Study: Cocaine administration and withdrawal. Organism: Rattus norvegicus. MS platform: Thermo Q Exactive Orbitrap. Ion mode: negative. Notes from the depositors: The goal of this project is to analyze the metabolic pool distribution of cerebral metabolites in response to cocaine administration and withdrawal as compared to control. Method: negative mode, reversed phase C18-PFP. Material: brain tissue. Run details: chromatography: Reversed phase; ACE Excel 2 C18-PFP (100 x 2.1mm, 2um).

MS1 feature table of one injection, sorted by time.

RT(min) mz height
5.69 531.5 7.4e3
5.69 907.2 7.4e3
5.69 528.2 7.3e3
5.69 443.3 6.7e3
5.69 159.0 5.6e3
5.70 636.9 1.8e4
5.70 914.9 1.2e4
5.70 407.4 1.1e4
5.70 960.4 7.3e3
5.70 549.7 6.3e3
5.70 368.3 5.5e3
5.71 807.2 3.3e4
5.71 946.0 2.6e4
5.71 334.5 2.5e4
5.71 805.4 2.4e4
5.71 889.2 2.0e4
5.71 745.5 1.9e4
5.71 900.5 1.6e4
5.71 747.6 1.4e4
5.71 535.5 1.4e4
5.71 762.6 1.2e4
5.71 687.1 1.1e4
5.71 399.4 8.2e3
5.71 909.5 8.0e3
5.71 667.3 7.9e3
5.71 677.6 6.8e3
5.71 937.3 6.7e3
5.71 579.9 3.6e4
5.71 780.3 1.1e4
5.71 951.3 9.4e3
5.71 523.4 9.1e3
5.71 406.6 7.7e3
5.71 794.5 7.0e3
5.71 522.4 6.4e3
5.71 372.4 5.7e3
5.72 986.2 1.4e4
5.72 804.8 1.2e4
5.72 943.6 1.1e4
5.72 792.4 1.0e4
5.72 902.8 9.5e3
5.72 947.4 9.3e3
5.72 779.6 7.1e3
5.72 635.3 6.9e3
5.72 634.1 6.8e3
5.72 696.8 5.6e3
5.73 819.9 1.5e4
5.73 352.5 7.5e3
5.73 545.0 6.6e3
5.73 583.9 3.3e4
5.73 536.3 2.3e4
5.73 335.4 1.9e4
5.73 500.2 1.3e4
5.73 702.6 1.1e4
5.73 519.4 1.0e4
5.73 121.0 9.4e3
5.73 654.6 8.5e3
5.73 369.1 8.0e3
5.73 826.6 7.5e3
5.73 418.3 6.1e3
5.74 831.2 3.9e4
5.74 560.6 3.7e4
5.74 390.3 2.7e4
5.74 543.6 2.7e4
5.74 603.6 1.8e4
5.74 837.6 1.4e4
5.74 161.1 1.2e4
5.74 397.4 9.4e3
5.74 588.4 7.2e3
5.74 546.2 6.8e3
5.74 711.6 6.3e3
5.75 575.7 1.9e4
5.75 694.7 1.7e4
5.75 251.2 1.5e4
5.75 627.3 1.1e4
5.75 812.0 8.6e3
5.75 952.6 7.5e3
5.75 348.4 6.9e3
5.75 870.0 6.9e3
5.75 919.0 6.1e3
5.76 717.5 4.0e4
5.76 349.0 1.8e4
5.76 667.8 1.2e4
5.76 788.8 1.1e4
5.76 705.3 8.2e3
5.76 625.6 7.4e3
5.76 457.3 6.1e3
5.76 371.1 5.9e3
5.76 614.9 5.8e3
5.76 618.9 4.1e4
5.76 687.7 2.1e4
5.76 359.5 2.1e4
5.76 657.8 1.4e4
5.76 709.7 1.3e4
5.76 733.2 1.0e4
5.76 574.2 1.0e4
5.76 466.5 9.5e3
5.76 578.5 7.9e3
5.76 655.4 7.8e3
5.76 749.6 5.7e3
5.76 250.5 5.6e3
